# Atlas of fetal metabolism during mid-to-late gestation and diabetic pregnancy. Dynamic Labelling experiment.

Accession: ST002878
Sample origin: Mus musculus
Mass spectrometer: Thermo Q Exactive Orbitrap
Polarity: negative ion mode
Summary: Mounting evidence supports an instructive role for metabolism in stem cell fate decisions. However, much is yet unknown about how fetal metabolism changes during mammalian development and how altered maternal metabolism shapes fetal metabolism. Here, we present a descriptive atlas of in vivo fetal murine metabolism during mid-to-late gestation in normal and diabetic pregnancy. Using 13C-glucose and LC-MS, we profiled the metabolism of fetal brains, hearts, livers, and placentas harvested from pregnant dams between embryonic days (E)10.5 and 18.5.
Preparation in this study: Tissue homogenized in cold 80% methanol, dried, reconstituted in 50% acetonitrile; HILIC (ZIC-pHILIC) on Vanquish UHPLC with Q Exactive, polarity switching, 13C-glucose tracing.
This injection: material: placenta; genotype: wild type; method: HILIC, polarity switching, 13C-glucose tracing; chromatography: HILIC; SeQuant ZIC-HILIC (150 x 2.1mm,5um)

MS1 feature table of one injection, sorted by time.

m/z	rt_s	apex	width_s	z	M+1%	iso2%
300.0384	254	2.3e4	29	-	-	-
291.0885	257	1.5e5	16	-	-	-
317.1244	257	1.1e5	26	-	-	-
223.0382	257	9.5e4	26	-	-	-
298.9885	257	9.4e4	19	-	-	-
198.1123	257	9.4e4	29	-	-	-
328.0441	257	8.8e4	39	-	-	-
387.0757	257	7.1e4	13	-	-	-
118.0292	257	6.7e4	32	-	-	-
301.9987	257	5.0e4	16	-	-	-
176.0703	257	4.6e4	35	-	-	-
227.0312	257	4.0e4	19	-	-	-
415.1821	257	3.5e4	45	-	-	-
172.0603	257	3.2e4	19	-	-	-
205.0641	257	3.0e4	29	-	-	-
168.0569	257	2.9e4	113	-	-	-
360.1275	257	2.8e4	16	-	-	-
235.0813	257	2.7e4	26	-	-	-
240.1424	257	2.2e4	60	-	-	-
180.0653	257	1.7e4	41	-	-	-
298.0228	260	2.0e5	16	-	-	-
226.0822	260	1.8e5	32	1	11	-
270.1010	260	8.2e4	22	-	-	-
113.0230	260	5.3e4	90	-	-	-
183.0261	260	3.9e4	16	-	-	-
235.0383	260	3.5e4	22	-	-	-
330.1294	260	3.5e4	19	-	-	-
286.0899	260	3.4e4	19	-	-	-
226.1073	260	3.2e4	93	-	-	-
157.0756	260	3.1e4	22	-	-	-
224.0894	260	2.9e4	25	-	-	-
241.2163	260	2.7e4	146	-	-	-
199.9528	260	2.1e4	13	-	-	-
141.0158	260	1.9e4	19	-	-	-
297.0453	260	1.8e4	25	-	-	-
230.1134	263	9.3e4	32	-	-	-
144.9739	263	8.6e4	28	-	-	-
220.0918	263	7.9e4	34	-	-	-
161.0440	263	5.8e4	41	-	-	-
360.0702	263	5.1e4	38	-	-	-
